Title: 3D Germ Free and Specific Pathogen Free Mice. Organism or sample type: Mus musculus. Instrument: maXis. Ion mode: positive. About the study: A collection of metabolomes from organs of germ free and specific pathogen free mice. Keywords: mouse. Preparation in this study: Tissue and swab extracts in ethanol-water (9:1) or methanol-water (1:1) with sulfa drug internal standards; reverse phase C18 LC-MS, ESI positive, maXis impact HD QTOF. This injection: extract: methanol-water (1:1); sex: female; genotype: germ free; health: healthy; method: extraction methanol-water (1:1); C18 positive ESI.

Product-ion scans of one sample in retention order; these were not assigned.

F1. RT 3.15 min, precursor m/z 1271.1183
105.9513; 4,
106.0716; 6,
107.0752; 5,
160.0475; 9,
166.0489; 3,
175.0626; 5,
183.0803; 4,
183.1045; 3,
191.0839; 6,
192.0880; 5,
213.0795; 4,
220.0235; 4,
221.8080; 5,
275.0495; 4,
302.2382; 5,
331.6523; 6,
333.0942; 4,
340.7055; 4,
347.9460; 4,
349.1224; 4,
349.2673; 3,
350.1155; 100,
351.1165; 44,
352.1098; 12,
452.8849; 3,
550.5132; 4,
725.9413; 3,
886.1160; 3,
921.9962; 8,
922.1746; 4,
923.0106; 6,
931.6068; 4,
944.5777; 4,
948.2958; 3,
974.7509; 4,
1092.6506; 4

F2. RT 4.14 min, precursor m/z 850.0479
156.0782; 17,
201.0475; 11,
237.1479; 11,
331.1096; 18,
333.1855; 13,
336.9806; 12,
373.0789; 13,
379.0732; 10,
388.1249; 15,
415.1143; 14,
422.3261; 14,
432.8279; 15,
452.8977; 14,
455.1977; 17,
502.8442; 16,
576.2496; 18,
585.1353; 11,
586.1215; 11,
621.2242; 14,
646.1578; 11,
662.8225; 12,
675.9731; 14,
677.0382; 13,
678.3526; 12,
689.1798; 17,
693.9892; 12,
728.2088; 14,
728.5253; 13,
753.1205; 16,
754.1137; 12,
807.9997; 100,
808.1121; 16,
808.9965; 39,
809.0337; 32,
809.0850; 14,
850.0432; 15

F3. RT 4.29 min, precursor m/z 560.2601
118.9963; 12,
123.0480; 10,
148.0080; 9,
152.9773; 10,
169.0309; 11,
190.1263; 12,
227.1629; 10,
229.0483; 14,
233.8839; 11,
239.1264; 13,
249.1611; 10,
252.0404; 14,
258.0879; 12,
308.0685; 11,
333.2581; 14,
337.2497; 12,
339.8989; 9,
340.2142; 13,
361.0978; 17,
367.1973; 9,
376.6892; 11,
383.1402; 10,
415.3130; 11,
432.1377; 10,
442.9818; 9,
463.2616; 12,
477.3101; 9,
480.2765; 11,
503.2679; 9,
506.2289; 9,
532.2036; 12,
543.1876; 15,
552.1939; 13,
558.2220; 11,
558.2760; 9,
560.2632; 100

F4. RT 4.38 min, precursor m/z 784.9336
217.8557; 5,
273.9789; 5,
290.1533; 4,
356.2645; 6,
373.2666; 7,
376.9201; 4,
411.7672; 4,
462.2634; 26,
463.1111; 4,
463.2668; 9,
464.2565; 10,
465.2525; 4,
480.2759; 93,
481.2796; 32,
482.2293; 6,
482.2724; 14,
482.3560; 4,
483.2720; 4,
492.2466; 4,
497.0301; 4,
497.1807; 4,
498.2867; 13,
498.3516; 4,
499.2887; 9,
502.2649; 6,
516.2960; 11,
517.2989; 6,
520.2660; 5,
533.3223; 7,
534.3296; 5,
538.2794; 100,
538.3517; 4,
538.3998; 5,
539.2810; 35,
540.2814; 14,
541.2795; 5

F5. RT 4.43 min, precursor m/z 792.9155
126.0273; 9,
199.1492; 5,
337.2566; 10,
338.2453; 4,
355.2568; 4,
373.2781; 4,
376.9200; 5,
416.2485; 4,
452.2796; 4,
460.8124; 4,
462.2666; 17,
463.2714; 5,
464.2665; 4,
480.2745; 100,
480.3693; 4,
481.2771; 24,
482.2721; 8,
482.3297; 4,
483.2833; 4,
498.2852; 13,
499.2880; 7,
500.2057; 6,
503.2492; 4,
514.3059; 4,
517.2972; 4,
517.3243; 5,
519.2224; 4,
520.2570; 5,
536.2433; 4,
538.2740; 21,
538.3422; 5,
553.9647; 4,
554.2607; 5,
555.2546; 5,
556.2408; 4,
618.3134; 5

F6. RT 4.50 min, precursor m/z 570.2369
89.1076; 11,
126.0224; 12,
148.0081; 27,
154.9428; 11,
184.0787; 30,
185.1300; 17,
196.8921; 15,
203.1044; 13,
246.0518; 10,
256.1688; 12,
272.1330; 14,
312.0759; 13,
326.8694; 11,
333.2759; 12,
335.2326; 10,
353.2497; 11,
371.1040; 13,
400.9684; 12,
425.3336; 16,
428.7719; 16,
479.2659; 11,
484.1391; 11,
490.2554; 11,
490.3302; 10,
500.2485; 12,
516.1978; 12,
524.2536; 13,
535.1926; 11,
536.2247; 22,
542.2701; 12,
551.1895; 14,
552.2241; 20,
553.2357; 14,
557.7519; 12,
562.8807; 11,
570.2383; 100

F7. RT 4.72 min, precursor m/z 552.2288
129.1046; 34,
133.9751; 42,
140.0459; 26,
141.0993; 29,
148.0066; 61,
148.0320; 40,
148.1263; 28,
151.9855; 39,
156.0309; 27,
157.1028; 25,
213.1113; 25,
227.1419; 39,
256.9647; 26,
276.1647; 27,
305.9643; 27,
325.2397; 34,
383.1125; 24,
398.3058; 35,
409.1134; 27,
453.3161; 28,
462.2621; 25,
484.2589; 27,
500.2281; 48,
501.2536; 29,
502.2550; 33,
513.0672; 26,
518.2397; 76,
520.2679; 33,
521.0587; 27,
527.2526; 31,
533.2167; 26,
536.2353; 100,
537.2336; 48,
538.2318; 28,
538.2963; 30,
552.2244; 86

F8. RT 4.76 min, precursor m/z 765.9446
85.0735; 5,
105.0773; 5,
188.8235; 5,
263.2575; 6,
297.2784; 5,
337.2505; 20,
337.3157; 7,
356.2106; 6,
373.2740; 5,
406.6801; 5,
420.2269; 6,
421.2271; 5,
431.4510; 6,
460.3088; 6,
462.2646; 100,
462.8456; 5,
463.0252; 6,
463.2699; 33,
464.2766; 26,
465.2640; 11,
466.4234; 5,
479.8529; 5,
480.2740; 85,
480.3268; 8,
480.3512; 10,
481.2773; 28,
482.2804; 19,
498.2877; 60,
499.2859; 23,
500.2797; 11,
516.2960; 60,
516.3543; 6,
517.3010; 28,
518.3029; 18,
519.3007; 9,
539.2782; 6

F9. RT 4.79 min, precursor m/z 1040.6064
375.1471; 10,
395.2609; 12,
413.2691; 8,
462.2604; 11,
477.3051; 9,
480.2699; 22,
482.2800; 9,
483.3083; 9,
494.9539; 9,
498.2850; 32,
499.2935; 27,
501.2871; 9,
516.0703; 13,
516.2951; 49,
517.2965; 21,
518.3126; 13,
519.3087; 10,
520.2558; 12,
533.3222; 30,
534.3291; 13,
535.3303; 13,
538.2775; 41,
539.2799; 19,
712.2043; 10,
1002.6136; 13,
1016.4263; 14,
1020.5499; 11,
1031.5880; 100,
1032.5889; 44,
1033.5983; 8,
1034.5884; 15,
1035.7296; 12,
1036.5623; 20,
1036.5848; 20,
1037.5800; 11,
1037.6268; 12

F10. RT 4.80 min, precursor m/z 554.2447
66.0484; 3,
101.0660; 3,
108.0918; 3,
126.0246; 6,
148.0087; 13,
175.1498; 3,
178.1305; 4,
181.0740; 3,
259.0786; 4,
273.3280; 3,
283.2592; 3,
284.0995; 3,
337.2511; 3,
370.2353; 3,
379.2279; 3,
392.1964; 3,
395.2505; 6,
396.2549; 3,
413.2629; 7,
413.3421; 3,
450.2827; 4,
463.2677; 4,
464.1815; 3,
484.2433; 10,
485.3136; 3,
492.7498; 4,
494.5607; 3,
500.2187; 7,
502.1622; 4,
516.1940; 4,
518.2281; 7,
520.2662; 4,
536.2314; 16,
537.2422; 10,
538.2803; 5,
554.2441; 100

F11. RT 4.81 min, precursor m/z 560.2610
179.1427; 7,
199.1523; 5,
205.1948; 6,
209.1315; 5,
215.1796; 6,
252.0812; 7,
261.1882; 5,
299.1428; 8,
303.3484; 6,
316.0532; 9,
316.1981; 6,
321.7897; 5,
328.0421; 9,
331.0552; 7,
337.2469; 6,
338.9721; 7,
355.2551; 6,
386.4661; 9,
394.0251; 7,
396.2498; 9,
420.2247; 7,
462.2649; 8,
464.2844; 6,
466.2825; 6,
487.7412; 9,
499.2443; 6,
500.5821; 8,
504.2178; 7,
506.2330; 10,
522.2372; 7,
536.2463; 11,
551.9413; 6,
555.2487; 11,
557.2397; 7,
558.2320; 18,
560.2616; 100

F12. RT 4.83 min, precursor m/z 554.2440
105.0774; 9,
106.0864; 8,
148.0085; 21,
152.0885; 14,
165.1664; 9,
227.0969; 9,
277.9118; 6,
293.0000; 7,
303.0197; 6,
328.2618; 8,
338.1675; 9,
361.1731; 9,
368.1271; 8,
377.8627; 9,
379.6694; 9,
382.0008; 8,
395.2524; 13,
398.1395; 6,
413.2658; 7,
421.0891; 7,
427.8383; 7,
434.8151; 8,
449.0140; 11,
484.2454; 11,
485.2562; 8,
501.2225; 9,
502.2527; 14,
503.2498; 7,
518.2134; 11,
520.2646; 15,
521.2742; 7,
522.2258; 10,
536.2289; 20,
537.2359; 14,
538.2833; 16,
554.2449; 100

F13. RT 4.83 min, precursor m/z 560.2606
96.0496; 9,
99.0520; 12,
141.0262; 12,
142.9518; 11,
183.0050; 10,
195.2472; 9,
209.1545; 9,
237.9075; 11,
253.1523; 13,
255.9812; 9,
263.1676; 12,
287.0758; 14,
288.0736; 10,
293.2280; 9,
309.2801; 14,
338.2783; 13,
340.9513; 11,
344.1964; 11,
365.9753; 9,
368.3254; 10,
383.0660; 12,
403.1568; 9,
409.0172; 12,
430.0284; 12,
460.4973; 12,
462.2679; 11,
467.2316; 9,
469.9468; 9,
484.7518; 10,
505.3478; 10,
516.1857; 14,
554.2449; 9,
555.2433; 10,
557.2499; 10,
558.2462; 21,
560.2615; 100

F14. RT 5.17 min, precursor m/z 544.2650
56.0829; 8,
95.0150; 6,
110.0284; 8,
148.0127; 8,
168.9791; 7,
195.1000; 7,
237.1446; 8,
246.1578; 7,
252.1380; 8,
262.1431; 7,
273.7159; 9,
279.1226; 6,
281.1754; 7,
281.2320; 8,
301.0021; 9,
313.1233; 7,
319.1528; 7,
346.1129; 6,
349.2746; 5,
368.2223; 6,
394.3092; 6,
411.3319; 6,
442.5087; 11,
482.9327; 6,
486.2671; 6,
505.2270; 6,
508.2430; 5,
512.2932; 6,
518.2494; 8,
520.2742; 7,
523.1664; 8,
524.2354; 6,
527.2529; 6,
536.0989; 9,
538.3427; 6,
544.2676; 100

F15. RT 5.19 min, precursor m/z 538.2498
139.1183; 8,
140.0719; 10,
148.0054; 10,
150.9703; 12,
156.0831; 12,
201.1630; 10,
209.0826; 10,
216.1312; 9,
232.2147; 9,
235.1256; 11,
247.9419; 8,
257.1911; 9,
270.9604; 9,
298.1878; 10,
327.2685; 10,
342.2335; 11,
344.1225; 8,
369.1995; 8,
375.1550; 7,
412.1992; 12,
431.1792; 8,
449.8778; 7,
479.2660; 9,
480.4765; 9,
486.2672; 17,
495.1709; 13,
496.7469; 9,
502.2327; 19,
503.2318; 13,
504.2775; 9,
520.2383; 27,
521.2639; 11,
525.9072; 7,
536.2330; 10,
536.3015; 9,
538.2476; 100

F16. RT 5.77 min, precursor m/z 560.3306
86.1043; 11,
95.0208; 15,
104.1127; 19,
122.1104; 12,
125.0056; 15,
125.1025; 10,
133.1056; 10,
140.0742; 12,
148.1409; 14,
169.0256; 8,
184.0761; 100,
223.0976; 8,
227.1807; 9,
238.9203; 13,
258.1069; 10,
263.1676; 9,
274.9769; 9,
296.8095; 9,
317.1743; 13,
327.1642; 9,
331.9998; 10,
388.9514; 10,
391.1696; 10,
401.2153; 10,
451.4856; 11,
461.0305; 10,
464.2672; 8,
483.2430; 8,
496.9994; 12,
507.3427; 11,
520.2651; 13,
525.3010; 10,
542.2950; 10,
542.3405; 12,
543.3333; 16,
544.3321; 11

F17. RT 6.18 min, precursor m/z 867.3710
82.9532; 5,
135.0551; 3,
162.9997; 5,
184.0724; 5,
238.0579; 4,
241.1008; 3,
273.9628; 4,
314.0176; 3,
323.1499; 4,
340.3755; 4,
352.9437; 3,
378.2881; 4,
397.2398; 3,
412.2156; 3,
416.8253; 4,
430.2472; 4,
432.9149; 5,
435.2590; 5,
437.1950; 13,
445.2523; 4,
453.0755; 5,
453.1648; 100,
453.2744; 4,
454.1692; 42,
455.1647; 18,
456.1631; 8,
480.9955; 3,
502.1625; 3,
543.1412; 4,
558.0811; 7,
579.1260; 3,
614.2778; 3,
695.1209; 4,
777.8192; 3,
812.2087; 5,
825.9591; 3

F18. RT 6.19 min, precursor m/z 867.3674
172.1801; 2,
215.8596; 3,
235.0556; 3,
235.1044; 3,
247.0007; 3,
275.7984; 3,
280.8789; 3,
320.6889; 3,
347.7347; 3,
387.7451; 3,
415.2155; 2,
425.7153; 3,
437.1897; 4,
451.8703; 2,
452.1746; 3,
453.1645; 100,
453.7836; 5,
454.1685; 30,
454.2375; 3,
454.2982; 2,
455.1707; 16,
455.2677; 3,
457.1846; 3,
462.2693; 4,
467.2231; 2,
515.0868; 2,
529.1033; 3,
584.1163; 3,
587.0313; 3,
619.1647; 4,
621.9377; 3,
630.0795; 3,
669.0448; 3,
681.3587; 2,
747.3599; 3,
791.0248; 2

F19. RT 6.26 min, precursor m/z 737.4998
135.0874; 11,
159.1426; 14,
183.0777; 12,
192.8494; 16,
195.0279; 11,
209.1201; 10,
214.0091; 14,
233.1730; 10,
244.9090; 12,
259.0979; 12,
284.9748; 9,
316.0992; 12,
343.1904; 11,
357.1349; 12,
393.8793; 12,
411.2032; 11,
421.2646; 9,
438.1834; 9,
447.0030; 9,
478.9355; 11,
480.3330; 11,
486.1360; 10,
528.9799; 9,
563.9380; 11,
565.1141; 9,
583.8762; 10,
590.6926; 10,
599.5182; 10,
602.1005; 10,
612.2101; 10,
615.1599; 10,
624.9556; 10,
670.9641; 13,
683.3372; 10,
698.8047; 9,
737.4979; 100

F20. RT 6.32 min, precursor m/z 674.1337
184.0741; 4,
239.1079; 4,
260.8446; 4,
324.1331; 5,
406.1678; 4,
441.2177; 5,
467.0211; 4,
501.2362; 4,
521.1418; 9,
522.1417; 4,
540.1523; 5,
551.1664; 4,
557.1603; 8,
558.1888; 4,
565.2651; 5,
579.1161; 5,
593.1299; 4,
594.1675; 11,
595.1550; 8,
614.1724; 11,
615.1609; 4,
615.4949; 4,
616.1754; 100,
616.2733; 4,
616.3069; 5,
617.0939; 4,
617.1772; 32,
618.1755; 13,
619.1730; 5,
620.5751; 4,
621.1943; 4,
635.0689; 4,
638.1580; 7,
639.2737; 4,
655.1600; 4,
656.1639; 25

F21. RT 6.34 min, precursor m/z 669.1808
104.1089; 9,
133.0896; 9,
227.0580; 7,
247.1288; 7,
277.1866; 10,
312.0445; 7,
331.1964; 8,
350.9932; 7,
353.2014; 8,
354.0162; 9,
366.0249; 8,
376.7508; 10,
381.2708; 8,
399.2311; 7,
418.7511; 8,
427.9206; 11,
471.2190; 7,
553.2733; 9,
553.5492; 10,
557.1602; 9,
557.2360; 8,
565.2511; 8,
579.2741; 11,
592.1608; 9,
607.2574; 13,
614.1783; 24,
615.1840; 12,
616.1118; 10,
616.1770; 100,
617.1799; 48,
617.2607; 9,
618.0968; 8,
629.0421; 8,
634.1777; 9,
639.2714; 19,
655.2052; 8

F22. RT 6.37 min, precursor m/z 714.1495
158.1036; 12,
258.1261; 6,
266.0779; 9,
275.1649; 9,
282.1263; 7,
293.2043; 7,
306.2706; 9,
333.2507; 7,
338.0798; 7,
345.0119; 10,
377.7623; 8,
395.3285; 12,
429.1015; 8,
429.1386; 8,
461.2014; 7,
474.1794; 9,
557.1515; 13,
576.5073; 8,
581.8413; 10,
593.1591; 10,
614.1797; 11,
615.1818; 15,
616.1753; 100,
617.1771; 34,
618.1750; 11,
620.0208; 7,
632.1868; 9,
635.1686; 8,
635.7705; 7,
654.1407; 8,
672.5921; 7,
674.1602; 7,
677.0898; 8,
686.1224; 9,
688.1176; 13,
711.4148; 7

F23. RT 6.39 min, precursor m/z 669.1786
136.9233; 9,
149.1296; 5,
224.0933; 5,
266.0162; 7,
281.1154; 6,
313.1409; 6,
358.3716; 6,
460.2796; 5,
480.9341; 7,
486.2277; 7,
494.3573; 5,
521.1245; 7,
547.3833; 6,
557.1547; 7,
559.1707; 6,
561.1937; 7,
563.2676; 8,
579.2112; 6,
593.1926; 5,
600.7888; 5,
607.9382; 6,
609.0856; 6,
614.1763; 10,
614.4152; 6,
615.8917; 6,
616.1729; 100,
616.3384; 7,
617.1816; 32,
617.3221; 7,
631.7917; 9,
632.1740; 6,
638.1332; 7,
639.2722; 10,
639.3140; 6,
640.1936; 5,
655.2105; 7

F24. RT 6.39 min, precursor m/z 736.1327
117.1044; 15,
184.0758; 12,
213.0911; 12,
226.9321; 16,
280.0931; 12,
308.3508; 13,
395.2729; 11,
406.7568; 10,
473.1971; 11,
477.4660; 11,
528.9933; 12,
531.0251; 10,
533.0518; 11,
539.1271; 10,
557.0931; 16,
591.1610; 11,
593.1926; 12,
594.1562; 19,
614.1861; 11,
615.4208; 10,
616.0621; 15,
616.1728; 100,
616.2786; 12,
617.1763; 53,
617.2802; 15,
618.1732; 22,
626.1683; 11,
634.1573; 11,
635.1539; 10,
655.1613; 13,
656.1600; 26,
656.5321; 11,
657.1703; 12,
658.1630; 13,
672.1301; 11,
673.1276; 11

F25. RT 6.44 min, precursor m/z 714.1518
95.0964; 7,
120.0872; 8,
164.9341; 6,
175.1374; 6,
215.0980; 7,
241.0513; 6,
316.1487; 6,
337.1083; 7,
346.9901; 9,
383.1984; 7,
397.2397; 7,
437.1834; 6,
454.9262; 6,
497.1768; 7,
498.1820; 9,
506.4746; 6,
510.1092; 7,
514.1668; 7,
521.1317; 7,
555.1778; 7,
566.2297; 7,
569.1330; 10,
612.2247; 6,
614.1738; 14,
615.1624; 7,
616.1733; 100,
617.1787; 41,
617.7953; 7,
618.1834; 20,
634.2026; 6,
660.0106; 7,
663.1602; 6,
674.1808; 6,
686.1025; 12,
688.1039; 13,
689.1270; 7

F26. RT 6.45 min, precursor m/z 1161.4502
201.2053; 5,
408.8402; 5,
549.2499; 5,
561.6412; 5,
565.1752; 4,
574.0088; 7,
592.2587; 7,
612.2197; 4,
614.1773; 25,
614.2971; 5,
615.1762; 7,
615.4229; 7,
615.6083; 4,
615.9415; 4,
616.1780; 100,
616.2743; 6,
616.3187; 7,
616.3829; 4,
616.5260; 4,
617.1805; 52,
617.2456; 4,
618.1824; 16,
619.1829; 5,
620.6146; 5,
634.1948; 5,
645.7029; 5,
674.1548; 4,
802.1830; 4,
803.2012; 5,
804.1779; 5,
828.1710; 5,
902.4512; 4,
904.2615; 4,
1000.1232; 5,
1072.4083; 4,
1161.4569; 5

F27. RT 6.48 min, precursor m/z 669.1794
117.9750; 6,
184.0740; 8,
285.1223; 5,
311.3039; 5,
323.2568; 7,
337.2359; 5,
338.2770; 5,
339.2539; 5,
341.1201; 5,
348.8809; 6,
368.1193; 5,
412.2637; 5,
420.4040; 8,
466.8019; 5,
482.2340; 5,
487.2363; 6,
521.1422; 6,
531.6575; 5,
557.1701; 10,
558.9779; 6,
563.0977; 5,
594.1516; 6,
602.1685; 7,
611.0987; 5,
614.1903; 21,
614.8981; 8,
615.1752; 6,
616.1740; 100,
616.6147; 7,
617.1765; 26,
617.2578; 7,
618.1767; 12,
618.2546; 5,
632.2315; 5,
656.1647; 5,
657.2097; 7

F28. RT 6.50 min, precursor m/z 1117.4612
184.0740; 3,
204.0914; 4,
311.1495; 5,
379.2355; 4,
422.1542; 4,
505.1823; 4,
520.3330; 6,
542.3170; 3,
569.2322; 4,
571.2639; 5,
604.4436; 4,
614.1837; 13,
615.1823; 5,
616.1736; 100,
616.2479; 6,
616.4764; 3,
617.1766; 28,
617.2852; 4,
617.6156; 3,
618.1827; 9,
619.1839; 6,
621.6201; 4,
623.3063; 4,
656.7764; 4,
689.2054; 4,
692.7847; 4,
757.1865; 6,
758.2182; 3,
775.1154; 4,
781.1150; 3,
841.8934; 3,
1048.0134; 5,
1059.9781; 4,
1078.5553; 5,
1115.6028; 4,
1117.4629; 4

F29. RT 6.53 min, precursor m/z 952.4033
184.0731; 7,
294.8982; 5,
344.2073; 6,
431.1998; 5,
437.1946; 7,
438.1931; 5,
460.7232; 6,
500.3330; 7,
567.3558; 7,
592.1733; 7,
594.1709; 6,
614.1791; 14,
614.2477; 6,
616.0423; 5,
616.1775; 100,
616.2316; 7,
616.7936; 5,
617.1761; 58,
617.8643; 5,
618.1827; 12,
620.5551; 5,
621.3873; 5,
621.6103; 5,
638.1733; 8,
639.1529; 10,
654.1709; 8,
656.1589; 23,
657.1740; 8,
657.2963; 9,
690.1661; 5,
731.1671; 5,
767.0290; 6,
781.1596; 5,
808.2529; 5,
851.9594; 5,
950.3354; 15

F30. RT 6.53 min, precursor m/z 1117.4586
106.0597; 14,
173.0235; 9,
317.8899; 14,
368.2719; 12,
382.1405; 12,
446.9985; 11,
463.2227; 11,
485.0844; 12,
521.4083; 11,
522.2484; 10,
534.1078; 12,
534.2181; 10,
568.2590; 10,
568.3506; 15,
570.2573; 9,
571.2593; 12,
575.6148; 13,
591.3253; 11,
609.1691; 12,
616.1744; 100,
616.7234; 10,
617.1733; 38,
618.1863; 16,
619.2139; 11,
620.5254; 11,
639.8114; 10,
656.1682; 17,
679.3725; 9,
697.0976; 10,
757.1787; 9,
797.1076; 16,
800.2198; 9,
874.0326; 9,
961.7056; 14,
1115.4968; 9,
1117.4468; 9

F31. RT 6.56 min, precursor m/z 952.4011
86.0701; 9,
178.9219; 8,
317.3443; 9,
435.1840; 8,
437.1939; 15,
438.1956; 9,
457.2524; 9,
478.2815; 9,
507.2397; 8,
537.4036; 11,
538.4191; 10,
548.3139; 9,
552.3242; 12,
565.2083; 9,
590.6536; 8,
614.1978; 9,
614.2675; 8,
616.1765; 100,
616.2555; 12,
616.3137; 8,
617.1771; 56,
618.1890; 15,
629.3110; 8,
634.2074; 15,
639.2434; 8,
651.2609; 13,
653.4339; 8,
656.1672; 15,
676.1485; 8,
678.4196; 9,
691.1116; 8,
698.1403; 8,
738.1931; 10,
913.3641; 10,
948.3790; 9,
950.3286; 31

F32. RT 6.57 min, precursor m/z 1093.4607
104.1159; 9,
192.0771; 8,
251.0943; 8,
279.1956; 6,
297.2137; 10,
338.9135; 9,
345.1188; 7,
398.9052; 7,
465.2056; 7,
466.9436; 7,
467.1154; 6,
486.8722; 8,
508.3640; 6,
520.3345; 6,
521.3493; 8,
546.2495; 8,
548.2651; 8,
549.2731; 6,
552.8101; 6,
554.3207; 8,
564.2493; 7,
567.2943; 6,
568.3600; 6,
594.5392; 9,
614.1824; 8,
615.1873; 9,
616.1777; 100,
617.1828; 43,
618.1732; 6,
618.3139; 8,
703.1779; 7,
732.6997; 7,
758.1800; 7,
794.0686; 7,
879.2884; 7,
973.7018; 6

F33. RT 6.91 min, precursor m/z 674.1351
99.0006; 7,
107.0919; 9,
239.1232; 8,
281.2054; 7,
291.1147; 7,
315.2303; 7,
324.1976; 8,
339.1540; 8,
340.1560; 8,
340.2177; 7,
355.2664; 7,
357.1462; 7,
357.2437; 7,
362.8410; 7,
367.1704; 7,
375.1878; 13,
375.7559; 7,
376.1876; 7,
458.1499; 9,
489.2746; 7,
513.2432; 8,
521.1419; 11,
557.1613; 7,
594.1754; 10,
595.0970; 7,
595.1591; 9,
610.1754; 9,
612.1787; 7,
614.1871; 8,
616.1733; 100,
617.1733; 32,
618.1725; 16,
626.1387; 7,
656.1653; 28,
657.1705; 18,
663.2933; 7

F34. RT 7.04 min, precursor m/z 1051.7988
116.0379; 7,
120.0807; 6,
130.0890; 6,
159.0774; 7,
197.1238; 6,
264.1004; 5,
337.7071; 8,
341.2010; 5,
376.9977; 6,
411.1950; 6,
421.1381; 6,
431.2784; 5,
485.2685; 5,
519.3861; 7,
522.3738; 6,
526.0396; 6,
529.0438; 7,
532.3362; 6,
537.3928; 100,
537.4599; 15,
538.3948; 22,
538.5236; 6,
538.8873; 7,
539.3889; 16,
599.0995; 5,
616.1807; 5,
619.0311; 5,
634.1676; 5,
635.3596; 6,
639.0024; 5,
707.0262; 9,
719.3153; 5,
736.5793; 8,
752.2969; 8,
881.7191; 5,
921.9755; 6

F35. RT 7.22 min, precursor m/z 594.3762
67.9698; 13,
98.9966; 11,
99.0480; 10,
125.0047; 10,
132.1054; 10,
147.0783; 10,
178.0350; 13,
184.0769; 100,
185.0733; 18,
188.0816; 11,
217.0820; 14,
222.8899; 10,
236.8754; 11,
242.2842; 11,
247.1256; 16,
272.0249; 13,
295.2397; 10,
296.1934; 13,
319.2381; 11,
343.2234; 10,
355.2289; 11,
371.2649; 10,
381.1931; 13,
383.2683; 11,
390.2109; 10,
416.1070; 11,
422.2851; 11,
447.9657; 13,
479.3246; 11,
496.3350; 17,
503.0937; 13,
517.3765; 11,
537.3864; 11,
538.4028; 14,
577.1469; 12,
594.3726; 28

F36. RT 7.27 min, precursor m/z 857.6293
133.0987; 2,
178.1146; 2,
184.0768; 4,
267.2464; 2,
340.1626; 3,
343.2236; 7,
363.3258; 2,
393.1733; 2,
409.2222; 2,
460.1560; 2,
498.4896; 3,
520.2153; 2,
537.3918; 100,
537.6143; 2,
538.3982; 35,
539.3945; 12,
539.5234; 2,
540.3979; 3,
582.1385; 2

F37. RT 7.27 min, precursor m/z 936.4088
139.0316; 6,
267.1586; 5,
276.8821; 5,
311.1216; 5,
342.1526; 6,
343.2289; 6,
362.2619; 6,
365.2000; 5,
413.1846; 6,
420.1799; 5,
423.1679; 6,
449.1446; 5,
538.3965; 9,
539.1456; 6,
548.1410; 5,
576.9559; 6,
587.0986; 6,
596.3876; 6,
614.1829; 11,
615.1864; 8,
615.4407; 6,
616.0671; 5,
616.1749; 100,
616.2656; 5,
616.3878; 6,
617.0098; 7,
617.1786; 55,
617.2666; 6,
618.1802; 9,
636.7130; 5,
655.3358; 7,
659.5255; 6,
707.3591; 7,
734.8861; 5,
738.3336; 5,
824.4739; 6

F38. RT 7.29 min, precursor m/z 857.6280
75.9863; 7,
104.1139; 6,
133.0919; 8,
179.8218; 6,
184.0862; 6,
185.0895; 6,
262.9065; 7,
268.2384; 8,
281.2121; 6,
284.8640; 8,
341.1973; 6,
343.2321; 9,
344.2301; 8,
345.1522; 6,
365.2051; 7,
414.9644; 7,
417.1985; 8,
452.1153; 7,
467.1973; 6,
491.3125; 7,
516.2739; 5,
523.1757; 5,
529.1031; 6,
534.9904; 7,
536.8541; 7,
537.3948; 100,
537.4725; 11,
538.4002; 32,
538.5181; 6,
539.3949; 11,
540.3962; 6,
642.3281; 6,
658.2142; 6,
682.0177; 6,
692.3404; 7,
719.7685; 6

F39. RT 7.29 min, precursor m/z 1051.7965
59.9486; 4,
259.1842; 3,
318.0672; 4,
330.2348; 5,
343.2345; 4,
349.2635; 4,
365.1954; 4,
402.1476; 5,
507.2980; 4,
520.2834; 5,
534.3055; 3,
536.3845; 3,
536.5396; 4,
537.3917; 100,
537.5268; 4,
538.3940; 39,
539.3959; 15,
540.3880; 4,
541.4051; 3,
544.1375; 4,
546.7093; 3,
550.0749; 5,
559.3635; 3,
565.0950; 4,
585.0005; 3,
595.0873; 3,
606.4003; 4,
703.1623; 4,
713.9672; 5,
724.8116; 3,
725.5718; 4,
729.3355; 4,
734.6760; 3,
740.1766; 4,
784.4245; 3,
804.0878; 3

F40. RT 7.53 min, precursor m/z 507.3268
107.0919; 10,
110.0389; 13,
110.9812; 12,
111.0901; 18,
137.0722; 9,
142.0596; 9,
155.0716; 10,
161.1347; 12,
164.9213; 8,
169.1368; 9,
171.0630; 10,
181.9953; 12,
200.8812; 8,
213.0882; 14,
238.8528; 10,
242.2842; 10,
245.0084; 10,
251.1101; 14,
251.1668; 15,
281.1388; 12,
306.1349; 6,
315.1950; 7,
324.1009; 10,
339.7668; 9,
342.1489; 12,
373.1479; 13,
421.2214; 10,
430.8161; 10,
435.5159; 13,
439.2241; 8,
449.1656; 7,
454.9855; 17,
468.8529; 7,
487.1531; 6,
505.0395; 8,
507.3266; 100
